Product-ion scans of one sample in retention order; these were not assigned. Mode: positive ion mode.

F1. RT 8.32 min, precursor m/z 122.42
80.79 <53>
101.89 <832>
103.86 <46>
104.92 <32>
109.98 <196>
110.65 <1000>
122.13 <49>

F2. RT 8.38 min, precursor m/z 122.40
80.83 <82>
101.90 <851>
103.98 <47>
104.95 <37>
110.03 <163>
110.73 <1000>
122.21 <42>

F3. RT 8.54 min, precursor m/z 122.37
78.86 <23>
80.74 <107>
89.88 <23>
101.81 <893>
103.97 <98>
104.93 <42>
110.16 <417>
110.81 <1000>
119.34 <38>
122.13 <89>

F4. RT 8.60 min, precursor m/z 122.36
78.89 <22>
80.81 <135>
101.86 <951>
103.97 <67>
104.92 <59>
110.07 <269>
110.70 <1000>
122.12 <76>

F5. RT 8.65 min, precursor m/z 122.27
59.97 <24>
78.93 <50>
80.78 <291>
89.97 <58>
93.96 <48>
94.91 <24>
101.91 <821>
103.91 <171>
104.85 <153>
109.49 <36>
110.64 <1000>
119.51 <25>
121.98 <185>

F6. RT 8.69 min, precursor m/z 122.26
59.89 <26>
78.87 <62>
80.83 <549>
89.91 <79>
93.91 <85>
101.91 <811>
104.01 <222>
104.90 <174>
107.06 <21>
109.74 <146>
110.67 <1000>
119.81 <35>
122.05 <263>

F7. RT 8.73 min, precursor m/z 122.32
78.93 <27>
80.73 <130>
101.91 <936>
103.83 <94>
104.87 <74>
110.02 <331>
110.65 <1000>
122.13 <97>

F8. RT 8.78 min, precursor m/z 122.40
80.86 <69>
101.90 <870>
103.95 <30>
104.83 <39>
110.05 <184>
110.73 <1000>
122.10 <57>

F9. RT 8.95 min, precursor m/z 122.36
78.89 <22>
80.73 <116>
101.80 <942>
103.99 <59>
104.89 <36>
110.05 <308>
110.74 <1000>
122.15 <46>

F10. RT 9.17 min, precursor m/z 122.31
80.75 <161>
101.82 <853>
103.98 <80>
104.98 <64>
109.87 <128>
110.63 <1000>
119.45 <24>
122.14 <102>

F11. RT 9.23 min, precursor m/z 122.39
80.79 <61>
101.84 <815>
103.90 <28>
104.96 <29>
109.99 <208>
110.74 <1000>
122.09 <49>

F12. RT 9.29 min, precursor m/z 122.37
80.78 <93>
101.90 <887>
104.00 <53>
104.92 <36>
109.22 <27>
110.06 <136>
110.74 <1000>
122.22 <79>

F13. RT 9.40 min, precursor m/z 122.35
80.79 <143>
89.96 <23>
94.97 <21>
101.87 <898>
103.96 <51>
104.91 <40>
110.18 <403>
110.78 <1000>
119.76 <27>
122.06 <86>

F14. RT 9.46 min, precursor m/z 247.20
120.92 <24>
149.01 <22>
153.02 <33>
173.00 <27>
177.04 <94>
182.96 <34>
191.05 <106>
201.03 <635>
202.13 <89>
205.11 <174>
211.07 <103>
219.07 <1000>
220.15 <129>
229.09 <701>
230.11 <112>
245.14 <67>
247.13 <28>

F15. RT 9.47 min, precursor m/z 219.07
132.98 <44>
144.99 <117>
146.03 <21>
153.14 <31>
163.05 <43>
173.01 <180>
177.07 <295>
191.04 <1000>
191.76 <33>
201.07 <619>
202.00 <24>
209.07 <62>
219.18 <44>

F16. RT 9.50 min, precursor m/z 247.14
152.89 <32>
163.10 <21>
173.08 <34>
177.02 <93>
183.01 <28>
191.09 <87>
201.02 <568>
202.10 <63>
205.02 <181>
211.16 <76>
219.07 <1000>
220.12 <111>
229.09 <681>
230.09 <87>
245.19 <79>
247.19 <32>

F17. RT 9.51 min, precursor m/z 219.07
131.07 <31>
145.02 <78>
148.99 <22>
159.04 <44>
173.03 <248>
177.08 <200>
191.07 <1000>
201.09 <591>
202.02 <30>
209.13 <73>
219.08 <28>

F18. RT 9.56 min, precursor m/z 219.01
131.00 <39>
132.71 <37>
145.05 <111>
152.98 <37>
162.99 <140>
173.07 <177>
174.24 <28>
177.09 <161>
191.08 <1000>
201.00 <449>
203.14 <23>
209.22 <34>
219.11 <23>

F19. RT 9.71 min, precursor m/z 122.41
80.75 <74>
101.84 <817>
104.03 <43>
104.96 <22>
109.82 <116>
110.68 <1000>
122.24 <55>

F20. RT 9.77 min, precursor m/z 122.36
80.81 <109>
101.81 <1000>
103.96 <43>
104.92 <43>
110.17 <409>
110.78 <994>
122.18 <108>

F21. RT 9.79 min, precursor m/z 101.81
81.33 <25>
90.35 <1000>
98.60 <27>
99.23 <538>
101.97 <20>

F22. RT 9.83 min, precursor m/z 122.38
80.81 <91>
101.91 <866>
103.97 <34>
104.96 <35>
110.00 <172>
110.73 <1000>
122.13 <63>

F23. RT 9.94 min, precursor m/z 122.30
78.83 <25>
80.83 <233>
89.98 <21>
101.91 <1000>
103.91 <93>
104.95 <77>
110.15 <378>
110.80 <962>
122.05 <78>

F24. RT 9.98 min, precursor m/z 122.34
80.77 <128>
101.83 <913>
103.98 <61>
104.92 <29>
110.09 <254>
110.73 <1000>
122.10 <66>

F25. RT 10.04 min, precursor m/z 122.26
80.72 <397>
89.89 <29>
93.83 <35>
101.92 <815>
103.97 <129>
104.84 <88>
109.78 <129>
110.60 <1000>
122.14 <151>

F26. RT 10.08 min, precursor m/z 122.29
78.87 <22>
80.74 <203>
101.89 <874>
103.92 <91>
104.96 <66>
110.51 <1000>
111.40 <24>
119.68 <23>
122.13 <76>

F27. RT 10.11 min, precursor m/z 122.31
78.86 <30>
80.82 <229>
89.93 <33>
93.74 <30>
101.90 <822>
103.91 <106>
104.94 <83>
109.75 <31>
110.66 <1000>
119.59 <24>
122.12 <109>

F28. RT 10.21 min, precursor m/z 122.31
78.93 <20>
80.79 <198>
101.90 <686>
103.97 <84>
104.97 <54>
109.47 <50>
110.66 <1000>
119.07 <34>
122.05 <58>

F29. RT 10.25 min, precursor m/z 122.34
80.81 <108>
101.88 <696>
103.93 <49>
104.88 <30>
109.17 <23>
110.58 <1000>
122.11 <50>

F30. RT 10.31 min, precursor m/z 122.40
80.80 <55>
101.90 <792>
103.98 <39>
104.93 <21>
109.92 <110>
110.71 <1000>
122.22 <72>

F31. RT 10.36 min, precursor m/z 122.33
80.80 <129>
101.89 <739>
103.89 <63>
104.93 <43>
109.21 <20>
110.58 <1000>
122.05 <51>

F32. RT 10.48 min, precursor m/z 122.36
80.81 <100>
101.91 <881>
103.97 <47>
104.93 <34>
110.01 <143>
110.69 <1000>
122.15 <52>

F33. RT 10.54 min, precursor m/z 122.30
80.79 <237>
89.99 <24>
101.90 <891>
103.91 <72>
104.94 <59>
110.01 <225>
110.63 <1000>
119.46 <21>
122.18 <115>

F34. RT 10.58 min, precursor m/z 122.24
78.84 <129>
80.76 <1000>
89.90 <154>
94.00 <61>
94.65 <21>
101.85 <874>
103.93 <397>
104.97 <147>
106.84 <31>
109.95 <184>
110.74 <992>
111.43 <32>
119.52 <26>
122.02 <259>

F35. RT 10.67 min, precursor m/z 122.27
78.80 <27>
80.78 <375>
88.94 <21>
89.81 <49>
93.92 <38>
101.90 <1000>
103.93 <114>
104.94 <115>
106.02 <22>
107.07 <39>
110.11 <268>
110.75 <965>
111.79 <22>
122.05 <144>

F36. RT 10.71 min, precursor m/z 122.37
80.76 <110>
101.85 <921>
103.93 <39>
104.84 <37>
109.96 <140>
110.72 <1000>
122.21 <83>

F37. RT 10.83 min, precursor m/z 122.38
80.79 <98>
101.95 <812>
103.89 <33>
104.98 <34>
109.94 <159>
110.73 <1000>
122.20 <66>

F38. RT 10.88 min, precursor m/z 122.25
78.89 <67>
80.80 <737>
89.99 <83>
93.91 <22>
101.93 <1000>
103.97 <264>
104.85 <146>
107.09 <22>
110.13 <340>
110.79 <917>
118.86 <35>
119.78 <24>
121.96 <288>

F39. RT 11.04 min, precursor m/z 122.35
80.80 <149>
101.89 <855>
103.93 <52>
104.90 <41>
110.02 <252>
110.75 <1000>
119.39 <25>
122.18 <81>

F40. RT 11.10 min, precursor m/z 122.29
78.85 <32>
80.75 <254>
89.93 <29>
93.87 <25>
101.88 <990>
103.93 <68>
104.94 <54>
110.17 <426>
110.78 <1000>
118.91 <26>
119.63 <23>
122.12 <107>

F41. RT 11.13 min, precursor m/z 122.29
80.80 <199>
101.92 <683>
103.89 <70>
104.81 <54>
110.55 <1000>
122.21 <133>

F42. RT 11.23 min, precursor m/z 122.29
80.73 <196>
89.82 <23>
101.89 <781>
103.94 <55>
104.92 <30>
110.57 <1000>
122.19 <67>

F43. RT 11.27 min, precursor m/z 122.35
80.76 <103>
101.89 <775>
103.99 <22>
104.91 <35>
110.62 <1000>
122.20 <80>

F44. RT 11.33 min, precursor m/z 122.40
80.81 <63>
101.82 <943>
104.09 <23>
110.00 <229>
110.73 <1000>
122.27 <63>

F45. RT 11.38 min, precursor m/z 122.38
78.90 <21>
80.78 <105>
101.90 <983>
103.96 <36>
104.94 <32>
110.03 <171>
110.74 <1000>
122.24 <88>

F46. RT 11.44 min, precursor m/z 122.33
78.92 <24>
80.81 <161>
101.93 <890>
103.91 <59>
104.92 <24>
110.01 <217>
110.71 <1000>
119.07 <36>
122.17 <78>

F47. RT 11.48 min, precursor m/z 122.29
80.72 <206>
101.92 <952>
103.96 <46>
104.98 <25>
109.86 <152>
110.71 <1000>
119.15 <32>
122.07 <77>

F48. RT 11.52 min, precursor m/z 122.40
80.76 <92>
101.82 <922>
103.97 <43>
104.99 <33>
108.93 <26>
110.08 <265>
110.70 <1000>
122.20 <64>

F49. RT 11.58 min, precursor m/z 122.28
78.95 <32>
80.72 <220>
89.91 <26>
93.85 <20>
101.87 <739>
103.93 <87>
104.90 <50>
109.42 <62>
110.68 <1000>
122.05 <93>

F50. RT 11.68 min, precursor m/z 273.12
149.05 <24>
152.92 <44>
160.99 <109>
174.93 <71>
185.06 <57>
188.96 <46>
203.10 <83>
213.06 <112>
217.09 <396>
227.04 <84>
231.10 <805>
233.00 <67>
245.05 <1000>
255.06 <588>
273.16 <94>

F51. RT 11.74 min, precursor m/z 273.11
148.99 <37>
152.98 <43>
160.97 <123>
175.00 <88>
178.97 <20>
185.00 <89>
201.14 <46>
203.06 <90>
213.02 <99>
217.08 <380>
227.12 <91>
229.17 <31>
230.99 <1000>
233.13 <93>
243.12 <36>
245.16 <992>
255.08 <676>
273.20 <90>

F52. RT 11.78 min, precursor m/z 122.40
80.80 <73>
101.92 <973>
103.95 <21>
110.02 <148>
110.64 <1000>
122.14 <65>

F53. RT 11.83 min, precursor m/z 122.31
80.73 <226>
89.79 <20>
101.83 <889>
103.91 <106>
104.88 <38>
110.16 <398>
110.79 <1000>
122.06 <87>

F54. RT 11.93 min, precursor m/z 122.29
78.80 <26>
80.79 <227>
101.91 <846>
103.94 <59>
104.94 <49>
109.98 <223>
110.73 <1000>
122.14 <103>

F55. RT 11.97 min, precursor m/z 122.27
78.94 <39>
80.72 <367>
89.91 <22>
101.91 <877>
103.90 <133>
104.92 <62>
109.55 <86>
110.70 <1000>
122.05 <134>

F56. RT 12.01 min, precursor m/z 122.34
80.71 <119>
101.90 <708>
104.00 <38>
104.92 <43>
109.22 <27>
110.62 <1000>
122.20 <53>

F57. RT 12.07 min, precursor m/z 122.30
80.70 <242>
101.89 <890>
103.97 <45>
104.89 <34>
110.55 <1000>
111.60 <24>
122.22 <86>

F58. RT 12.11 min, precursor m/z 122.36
80.80 <125>
101.89 <959>
103.96 <38>
104.98 <37>
109.94 <158>
110.72 <1000>
122.11 <59>

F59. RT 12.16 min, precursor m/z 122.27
78.82 <51>
80.82 <227>
101.92 <785>
104.01 <40>
104.98 <44>
110.53 <1000>
122.10 <93>

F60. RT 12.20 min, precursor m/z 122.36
80.80 <133>
101.92 <1000>
103.94 <43>
104.92 <31>
110.13 <370>
110.78 <903>
122.21 <73>

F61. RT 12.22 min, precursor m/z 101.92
81.40 <54>
90.28 <1000>
99.24 <598>
101.95 <31>

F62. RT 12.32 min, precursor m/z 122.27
78.79 <37>
80.80 <526>
90.06 <24>
93.72 <42>
101.91 <877>
103.94 <128>
104.89 <90>
106.81 <21>
108.31 <34>
110.10 <417>
110.78 <1000>
119.49 <28>
122.10 <234>

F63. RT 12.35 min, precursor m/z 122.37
80.79 <89>
101.90 <949>
104.06 <26>
104.85 <33>
110.08 <264>
110.69 <1000>
122.19 <76>

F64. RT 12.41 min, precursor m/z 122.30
78.89 <21>
80.80 <216>
89.99 <20>
101.84 <950>
103.94 <62>
104.89 <50>
110.07 <159>
110.73 <1000>
119.40 <31>
122.21 <81>

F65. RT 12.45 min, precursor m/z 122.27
78.91 <29>
80.74 <319>
89.85 <32>
101.95 <781>
103.96 <78>
104.88 <80>
110.13 <213>
110.74 <1000>
119.36 <29>
122.14 <103>

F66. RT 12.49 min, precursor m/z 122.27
78.82 <38>
80.75 <283>
89.93 <24>
101.89 <1000>
103.88 <102>
104.95 <65>
109.11 <39>
110.16 <370>
110.78 <956>
119.63 <23>
122.21 <173>

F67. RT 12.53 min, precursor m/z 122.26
78.86 <32>
80.75 <345>
93.91 <43>
101.89 <992>
103.98 <82>
104.88 <29>
110.51 <1000>
122.14 <115>

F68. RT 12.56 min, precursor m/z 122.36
80.81 <100>
101.92 <821>
104.03 <31>
110.62 <1000>
122.19 <62>

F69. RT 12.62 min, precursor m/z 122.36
78.80 <20>
80.74 <163>
101.88 <1000>
103.88 <38>
104.93 <38>
110.16 <394>
110.79 <908>
119.40 <35>
122.16 <61>

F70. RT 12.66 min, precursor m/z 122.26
78.85 <114>
80.78 <562>
89.97 <87>
93.84 <23>
98.78 <23>
101.89 <954>
103.93 <171>
104.88 <75>
106.97 <27>
110.07 <342>
110.75 <1000>
111.41 <36>
119.53 <43>
122.07 <123>

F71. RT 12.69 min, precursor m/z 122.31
80.74 <188>
101.90 <670>
103.99 <42>
104.88 <37>
110.62 <1000>
122.18 <87>

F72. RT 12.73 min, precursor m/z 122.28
80.72 <271>
93.89 <24>
101.89 <716>
103.93 <81>
104.91 <49>
110.62 <1000>
122.17 <95>

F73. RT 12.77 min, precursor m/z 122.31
78.84 <24>
80.80 <191>
101.92 <837>
103.98 <38>
104.90 <24>
110.62 <1000>
122.12 <89>

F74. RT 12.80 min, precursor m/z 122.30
80.81 <180>
101.81 <659>
104.01 <65>
104.90 <53>
109.21 <26>
110.64 <1000>
122.20 <46>

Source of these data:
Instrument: LCQ Fleet
Sample: material: PI3 compound; run type: standard
Study: Penicillium allii
Keywords: Penicillium allii
MassIVE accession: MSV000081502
